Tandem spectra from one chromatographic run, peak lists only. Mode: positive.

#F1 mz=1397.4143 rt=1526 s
132.919	2
163.060	3
174.947	2
207.068	4
220.098	3
223.064	10
227.790	3
237.079	100
238.080	13
247.143	3
311.097	4
320.274	3
337.347	2
424.076	2
670.454	3
824.501	2
1092.421	2
1296.316	2

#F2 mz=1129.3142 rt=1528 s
147.066	23
149.045	78
207.032	26
221.084	100
222.085	21
225.043	57
239.095	27
266.998	22
281.052	82
282.052	22
285.009	34
299.061	51
341.017	65
342.019	30
355.070	80
356.070	33
359.029	56
415.034	22

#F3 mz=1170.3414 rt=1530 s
683.464	31
705.565	29
807.698	33
895.711	35
938.930	17
965.158	10
1013.246	22
1034.912	9
1082.957	33
1110.705	38
1112.949	23
1121.271	74
1135.387	35
1152.848	100
1153.791	16

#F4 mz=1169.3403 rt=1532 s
799.843	29
861.675	26
881.875	69
891.721	15
895.728	16
952.037	21
971.944	28
997.438	12
1034.589	11
1040.013	10
1052.133	24
1068.540	32
1096.846	18
1110.113	49
1114.740	27
1149.695	25
1151.903	83
1152.682	100

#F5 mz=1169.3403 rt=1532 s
751.482	17
941.606	13
1005.887	22
1037.797	19
1039.159	13
1053.014	21
1077.588	14
1080.981	15
1106.982	14
1108.636	31
1109.721	14
1122.794	15
1126.042	12
1132.941	16
1137.117	15
1150.859	100
1151.938	86
1160.918	16

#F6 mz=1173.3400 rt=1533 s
267.081	19
499.135	23
516.289	17
668.339	15
683.411	20
709.810	35
853.621	16
920.615	44
921.465	37
936.494	20
979.627	41
1024.041	19
1041.294	18
1052.835	19
1119.556	17
1137.290	30
1155.047	100
1155.933	73

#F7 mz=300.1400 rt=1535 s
109.146	14
113.118	9
190.148	6
196.087	17
211.249	10
212.030	30
223.897	45
239.261	6
240.155	7
241.839	12
245.188	20
254.243	12
256.109	6
260.091	13
268.040	25
282.286	47
283.164	100
284.318	5

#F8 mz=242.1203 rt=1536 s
98.077	3
112.051	3
159.159	2
171.110	2
181.929	100
183.072	11
184.059	3
197.180	4
200.102	4
207.105	4
214.113	4
222.996	7
224.166	23
225.089	11

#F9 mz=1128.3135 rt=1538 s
149.045	93
221.085	100
222.085	25
225.043	74
239.095	25
267.000	28
281.051	83
282.052	27
285.009	54
299.062	68
341.018	74
342.018	35
355.070	95
356.070	42
359.029	63
360.029	34
415.036	26
1110.836	31

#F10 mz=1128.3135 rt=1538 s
147.066	19
149.045	78
207.032	18
221.084	100
225.043	75
239.095	29
266.999	26
281.051	86
285.010	50
299.062	65
341.018	87
344.977	17
355.070	100
359.029	64
400.985	26
415.037	38
429.087	23
1110.843	24

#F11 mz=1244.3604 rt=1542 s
351.032	5
412.357	27
431.164	8
605.628	3
720.045	12
910.967	4
942.929	8
1154.923	7
1160.686	18
1162.935	9
1182.766	6
1189.931	22
1207.902	23
1214.842	10
1226.946	100
1227.781	87
1228.898	8
1229.762	4

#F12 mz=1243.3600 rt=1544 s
372.105	8
404.432	5
604.706	6
740.560	16
798.711	6
894.887	12
897.792	21
911.812	7
922.816	10
1007.200	11
1009.720	12
1026.787	10
1054.896	9
1123.172	5
1168.730	6
1183.213	11
1225.007	100
1225.856	79

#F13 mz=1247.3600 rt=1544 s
498.552	14
640.286	63
698.843	46
821.498	13
914.774	11
1171.113	42
1178.635	31
1204.134	44
1209.649	23
1212.777	15
1220.457	100
1228.712	24

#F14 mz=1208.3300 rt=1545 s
280.958	46
281.950	40
282.961	48
340.999	37
341.943	45
343.007	47
354.923	64
355.983	39
357.034	78
358.027	47
429.023	54
430.011	73
431.080	100
432.005	73
433.000	55
505.083	58
506.075	37
507.092	38

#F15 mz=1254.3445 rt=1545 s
324.107	46
880.989	32
921.796	92
940.054	36
952.798	56
973.688	45
1037.388	40
1042.916	96
1068.155	22
1070.730	59
1194.982	85
1196.314	53
1209.802	71
1211.535	36
1214.598	25
1219.389	57
1237.030	88
1237.761	100

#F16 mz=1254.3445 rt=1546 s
797.072	19
831.766	39
918.932	27
980.021	33
996.725	24
1026.201	26
1066.047	26
1079.655	61
1170.261	18
1177.720	18
1194.289	29
1194.939	27
1202.102	24
1207.806	23
1209.997	51
1217.547	37
1236.276	100
1237.227	23

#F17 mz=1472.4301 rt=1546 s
533.275	4
558.865	3
682.190	2
979.341	3
1051.348	4
1052.202	4
1106.222	2
1127.173	6
1136.381	5
1201.132	13
1339.955	3
1412.881	2
1422.346	23
1423.310	100
1455.056	2

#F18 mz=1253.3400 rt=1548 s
641.463	15
928.977	17
1013.677	13
1024.904	20
1065.834	20
1071.809	13
1120.516	16
1168.923	24
1192.947	70
1194.034	18
1204.535	18
1206.982	67
1207.983	30
1210.484	26
1212.702	32
1216.751	48
1234.714	100
1235.737	82

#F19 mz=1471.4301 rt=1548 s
608.182	2
1126.064	11
1200.271	5
1205.856	3
1238.964	3
1254.603	3
1293.629	3
1348.720	2
1382.058	4
1392.891	3
1400.747	3
1410.063	2
1422.087	100
1435.397	3
1441.665	2
1452.654	2

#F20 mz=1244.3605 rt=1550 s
627.308	21
741.999	8
897.682	73
1040.111	63
1112.911	34
1161.690	26
1182.969	7
1185.850	7
1209.186	36
1216.125	41
1219.434	23
1227.839	100

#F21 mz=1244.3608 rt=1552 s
357.164	12
368.088	15
637.170	22
824.867	16
895.590	20
897.723	41
982.612	29
1101.609	37
1113.999	17
1125.710	23
1146.940	22
1199.854	27
1203.782	12
1210.016	14
1226.822	100
1227.585	86
1228.495	73
1229.206	11

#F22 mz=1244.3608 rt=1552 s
563.394	12
583.275	6
796.614	8
893.892	5
898.865	18
1072.757	9
1093.891	3
1112.016	3
1160.509	13
1167.063	8
1189.120	13
1198.010	7
1212.885	10
1225.939	100
1226.929	65

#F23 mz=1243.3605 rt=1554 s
794.676	3
796.726	3
895.506	4
909.929	3
922.916	2
983.029	4
1021.359	2
1093.017	3
1097.263	6
1110.970	9
1111.981	5
1155.042	7
1183.057	5
1200.112	3
1207.069	3
1224.950	100
1225.989	91
1226.872	2

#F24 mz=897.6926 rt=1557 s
595.469	4
597.464	7
615.486	2
617.462	56
618.622	6
619.475	100
620.447	8
621.458	13
879.745	3
897.700	69

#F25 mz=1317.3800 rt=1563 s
659.515	14
681.639	6
734.270	15
784.342	8
842.054	13
971.008	4
1183.998	8
1200.839	34
1226.875	5
1258.056	10
1260.395	27
1264.655	20
1280.935	4
1299.014	100

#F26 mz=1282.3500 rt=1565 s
103.104	46
126.148	45
149.045	100
221.082	78
239.093	65
281.052	73
282.054	75
299.060	58
357.065	74
359.019	56
360.027	69
383.823	49
398.768	43
496.713	46
908.119	43
1030.103	51
1035.016	55
1225.279	46

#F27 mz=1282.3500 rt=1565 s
283.093	9
327.050	12
341.152	10
355.068	27
356.158	22
357.141	21
358.046	11
359.008	18
429.157	9
430.099	18
431.150	23
432.157	27
433.184	12
505.175	9
506.141	11
507.122	13
1030.040	10
1282.341	100

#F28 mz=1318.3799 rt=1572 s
427.413	16
873.900	21
928.666	28
1005.409	10
1020.294	18
1128.058	15
1130.601	11
1152.088	18
1187.772	19
1205.787	15
1261.171	15
1266.945	9
1267.638	8
1283.393	18
1287.281	9
1300.882	100
1301.709	28
1302.446	8

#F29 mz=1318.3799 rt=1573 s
499.324	15
623.237	13
875.652	24
892.635	11
945.995	15
1019.967	19
1182.395	12
1218.318	23
1227.796	15
1243.799	15
1257.403	24
1259.023	24
1259.992	14
1267.067	15
1272.136	18
1287.137	29
1300.043	100
1301.020	31

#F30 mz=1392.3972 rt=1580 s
993.833	13
1006.730	10
1217.284	4
1235.322	7
1263.104	13
1297.105	12
1304.957	11
1346.609	22
1347.229	9
1350.361	10
1374.229	51
1375.045	100
1376.167	10

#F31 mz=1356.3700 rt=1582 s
149.045	100
177.180	47
221.084	92
225.043	97
282.045	51
402.973	48
406.027	50
466.561	49
479.223	54
538.815	46
594.710	43
684.509	51
705.568	51
744.230	50
835.226	46
971.190	56
1201.146	49
1211.320	52

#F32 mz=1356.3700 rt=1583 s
280.997	41
326.933	46
327.868	33
341.035	27
342.115	21
343.110	39
355.086	63
356.197	45
357.069	40
429.163	57
430.179	54
431.059	100
432.078	53
433.097	44
504.228	33
505.090	35
506.368	22
1339.197	22

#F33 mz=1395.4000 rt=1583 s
722.786	24
984.377	55
1083.472	34
1163.151	26
1185.181	32
1194.187	10
1207.293	40
1232.995	10
1299.982	11
1305.224	15
1331.987	19
1359.375	68
1360.049	74
1377.146	100

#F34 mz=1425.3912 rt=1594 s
149.045	84
207.033	26
221.084	100
225.043	77
239.095	27
266.999	32
281.051	90
282.053	18
285.010	50
299.062	65
341.018	60
342.019	18
344.976	19
355.070	50
356.070	20
359.028	52
400.986	22
415.037	22

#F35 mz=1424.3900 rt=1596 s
294.937	3
324.992	21
326.985	6
341.033	39
355.130	86
358.983	6
369.137	6
414.986	15
429.050	100
503.081	37
577.171	5
1391.196	4
1407.083	3

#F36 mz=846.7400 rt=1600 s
546.454	4
547.466	15
548.452	34
549.452	32
550.466	4
551.533	4
573.458	3
574.450	9
575.466	10
599.502	6
600.501	22
601.470	31
811.674	10
829.619	100

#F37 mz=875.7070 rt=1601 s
573.502	11
593.485	8
595.489	100
596.494	6
597.490	9
599.535	7
621.500	72
622.502	4
857.797	3
858.846	2
875.711	60

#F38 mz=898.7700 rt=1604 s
598.562	4
599.513	17
600.530	40
601.510	36
602.514	3
603.494	3
863.727	6
880.772	18
881.740	100

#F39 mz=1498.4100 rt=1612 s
327.047	19
339.012	4
340.993	49
341.673	3
355.169	55
370.027	3
429.164	100
503.151	71
577.238	4
1462.541	7
1465.333	9
1480.066	2
1481.302	5

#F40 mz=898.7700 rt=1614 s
597.436	5
598.447	16
599.456	21
600.457	17
601.451	22
602.470	17
603.471	18
624.468	3
625.435	3
863.660	8
880.683	11
881.663	100

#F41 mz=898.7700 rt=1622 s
287.238	5
288.233	5
313.287	3
575.557	31
576.545	90
577.510	72
578.536	3
598.515	4
599.530	7
600.521	13
601.506	14
603.492	4
623.528	6
624.509	20
625.523	22
863.805	8
880.851	18
881.767	100

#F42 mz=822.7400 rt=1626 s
521.443	12
522.460	40
523.470	67
524.462	91
525.448	88
547.492	24
548.474	77
549.460	100
550.459	32
551.468	42
575.482	14
576.504	61
577.476	85
578.481	8
579.501	11
605.589	6
787.640	6
805.696	25

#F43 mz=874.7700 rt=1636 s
573.617	3
574.504	9
575.533	17
576.525	31
577.515	33
578.541	8
579.572	8
599.564	8
600.520	27
601.516	32
602.503	3
603.529	3
839.739	9
856.989	10
857.758	100

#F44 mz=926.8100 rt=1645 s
575.505	8
576.496	17
577.490	16
578.462	18
579.485	12
602.498	6
603.526	7
604.509	8
625.538	8
626.509	21
627.490	17
628.515	11
629.517	8
651.515	10
652.499	32
653.495	22
908.746	61
909.727	100

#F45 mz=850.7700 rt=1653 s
549.505	34
550.498	100
551.464	97
552.476	2
575.537	18
576.550	60
577.528	77
578.523	45
579.503	50
603.530	4
604.573	17
605.559	24
833.677	32

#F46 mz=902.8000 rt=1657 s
601.522	30
602.531	94
603.501	100
604.495	40
605.517	39
867.143	3
867.810	9
884.798	12
885.763	76

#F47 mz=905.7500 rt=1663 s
597.552	3
599.494	14
601.545	12
602.535	3
603.527	15
604.521	6
605.539	7
606.590	3
607.636	3
621.471	33
623.480	100
624.526	4
625.492	85
626.499	3
627.510	5
649.487	18
887.756	10
888.822	5

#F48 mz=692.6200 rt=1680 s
244.181	3
288.301	3
357.352	3
369.426	51
370.353	100
371.283	52
388.440	4
448.289	2
521.601	2
543.681	3
546.527	2
650.557	5
657.544	3
674.906	8
675.689	30

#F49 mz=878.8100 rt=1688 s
575.534	3
576.490	8
577.536	39
578.511	96
579.481	100
580.488	9
581.484	9
603.508	15
604.524	60
605.495	67
860.757	2
861.725	18

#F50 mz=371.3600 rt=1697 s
146.973	35
149.036	32
161.061	41
162.065	45
190.119	37
204.101	39
216.121	48
230.138	36
234.176	43
243.120	46
244.146	100
245.168	45
258.159	56
259.184	43
260.165	76
261.198	32
274.173	39
288.208	58

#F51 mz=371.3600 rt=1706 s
135.035	38
136.060	41
148.049	45
161.094	43
162.108	44
190.126	51
204.119	49
216.115	45
234.171	62
243.249	39
244.221	100
245.193	55
258.177	54
259.200	67
260.224	75
274.305	48
288.244	46
289.282	58

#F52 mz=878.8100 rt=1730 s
551.446	3
576.827	4
577.495	65
578.492	33
579.474	100
597.418	7
599.473	4
603.493	5
604.528	19
605.484	85
623.444	8
861.748	12

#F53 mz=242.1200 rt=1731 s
97.930	7
140.077	2
159.032	2
169.138	9
181.940	100
183.042	11
184.092	6
195.198	3
200.090	7
213.141	2
215.128	3
223.284	7
224.142	13
225.183	7

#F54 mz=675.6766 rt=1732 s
305.252	72
306.230	100
307.281	36
369.410	22
557.536	2
657.706	15
658.698	3

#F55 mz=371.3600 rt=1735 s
135.010	41
147.032	34
149.007	38
161.050	46
162.080	38
190.082	40
204.117	44
216.093	43
230.156	36
234.155	46
243.178	43
244.156	100
245.154	50
258.171	63
259.180	51
260.176	68
274.202	55
288.236	58

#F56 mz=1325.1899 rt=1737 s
505.898	18
667.955	28
673.848	29
674.628	84
926.736	44
1019.010	46
1047.940	42
1119.056	47
1136.729	19
1193.252	14
1209.379	34
1223.698	56
1264.319	100
1266.612	23
1267.969	13
1294.995	38
1307.273	14
1309.790	30

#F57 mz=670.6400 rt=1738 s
160.831	5
166.154	5
293.303	4
301.268	9
303.202	100
312.238	4
344.887	6
369.328	15
370.279	48
371.404	18
390.376	6
527.489	5
555.424	18
624.530	10
625.587	5
635.515	4
652.520	16
653.536	23

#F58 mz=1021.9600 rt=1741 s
369.299	98
370.282	100
371.295	46
650.646	20
651.629	38
652.554	54
653.564	49
690.597	24
691.665	29
698.653	20
699.664	20
704.653	20
705.694	18
732.653	22
733.668	23
738.637	38
739.679	44
759.650	18

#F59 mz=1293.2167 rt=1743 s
787.678	11
789.604	15
1039.664	34
1041.036	40
1041.789	100
1042.815	53
1049.598	8
1057.597	12
1059.646	18
1060.647	28
1081.790	28
1082.807	13
1083.769	9
1095.821	14
1097.932	10
1224.040	10
1233.949	54
1276.062	22

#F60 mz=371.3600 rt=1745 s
135.023	56
136.050	58
161.093	53
162.112	82
190.155	68
204.171	64
230.178	57
234.240	71
235.210	54
244.223	100
245.253	78
258.250	79
259.256	62
260.294	87
261.275	54
274.260	52
288.321	75
289.293	70

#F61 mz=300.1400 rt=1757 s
80.952	28
124.039	21
161.054	27
171.026	14
179.081	22
210.117	32
222.277	16
240.041	66
241.156	14
252.887	2
258.257	17
265.178	8
265.986	9
272.184	10
282.184	90
283.281	100

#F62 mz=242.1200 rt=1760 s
98.031	4
106.105	3
142.053	3
154.196	3
169.079	6
181.925	100
182.987	11
184.161	3
196.162	4
199.229	5
200.176	6
201.199	3
205.155	6
206.050	3
214.102	2
224.045	30
225.146	6

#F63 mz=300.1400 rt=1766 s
128.011	16
138.098	13
159.170	17
168.094	6
169.131	7
169.839	13
175.188	14
193.071	19
205.165	12
230.267	26
240.168	100
242.169	15
245.236	21
254.317	14
273.025	35
281.337	25
283.181	94
284.269	5

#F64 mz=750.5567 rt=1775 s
327.204	18
557.917	17
582.176	17
614.105	28
626.529	19
663.498	45
688.612	19
690.380	100
691.881	67
692.650	36
693.380	25
704.465	26
709.151	31
715.604	34
720.142	20
731.693	39
732.574	89
733.583	69

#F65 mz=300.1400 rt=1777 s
97.088	5
106.064	13
122.984	7
184.185	2
186.104	3
207.045	20
212.201	7
222.044	6
226.203	10
237.187	13
240.033	61
241.082	20
257.098	19
269.992	9
282.193	54
283.110	100

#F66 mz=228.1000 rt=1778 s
110.085	5
113.129	9
138.987	13
141.861	8
151.163	3
153.048	4
167.915	100
169.168	17
170.001	49
182.151	16
186.082	22
186.949	75
187.973	18
192.146	13
193.176	19
205.028	10
210.126	46
211.032	30

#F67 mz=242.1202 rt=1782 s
98.050	5
153.101	2
169.064	4
181.031	3
181.971	100
182.927	12
185.177	2
199.180	2
200.161	6
207.112	3
224.024	25
225.129	3

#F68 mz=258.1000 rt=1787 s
148.956	9
156.137	8
168.066	8
175.073	10
187.102	13
190.134	13
197.151	7
198.062	17
199.144	18
212.132	7
213.177	14
215.985	14
217.969	12
229.134	10
230.162	10
239.092	7
240.145	71
241.065	100

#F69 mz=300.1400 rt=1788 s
108.847	9
123.001	10
137.031	12
163.119	7
184.945	28
204.250	7
212.001	17
227.059	15
230.117	8
239.175	10
240.029	20
245.089	10
254.088	38
255.245	15
265.150	42
272.057	14
282.163	100
283.114	50

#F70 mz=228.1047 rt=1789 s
122.051	5
135.090	4
138.161	5
139.965	5
147.083	6
167.887	100
169.054	24
169.977	61
182.074	15
185.002	4
185.999	32
187.039	77
188.097	12
192.082	27
193.209	5
200.126	8
210.117	44
211.042	39

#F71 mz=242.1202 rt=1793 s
98.076	4
122.117	3
164.099	3
169.115	6
181.958	100
182.971	9
184.140	7
196.071	6
206.223	3
207.178	3
224.052	20
225.155	11

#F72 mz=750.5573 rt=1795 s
322.207	18
390.221	19
605.353	19
614.006	23
620.591	29
663.491	28
687.669	21
688.567	18
689.949	25
690.567	35
691.324	21
692.255	56
701.688	28
709.229	22
715.600	55
732.061	100
732.703	51
733.488	62

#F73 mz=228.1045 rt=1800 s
110.014	7
125.007	5
154.044	4
167.208	7
167.924	100
168.941	47
169.918	60
182.101	7
186.046	23
187.011	99
188.093	13
191.014	4
192.160	30
193.205	6
200.126	9
204.998	5
210.043	62
210.994	56

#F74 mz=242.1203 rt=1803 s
98.004	2
169.169	9
181.055	6
181.984	100
182.979	10
184.204	3
198.151	3
199.234	3
200.163	6
206.171	2
223.273	5
224.180	20
225.151	11

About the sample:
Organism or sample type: Homo sapiens
Instrument: LTQ Velos ETD
Sample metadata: clinical group: undiagnosed disease network participant (proband or relative); material: blood plasma; method: LC-MS/MS lipidomics, positive mode
Study: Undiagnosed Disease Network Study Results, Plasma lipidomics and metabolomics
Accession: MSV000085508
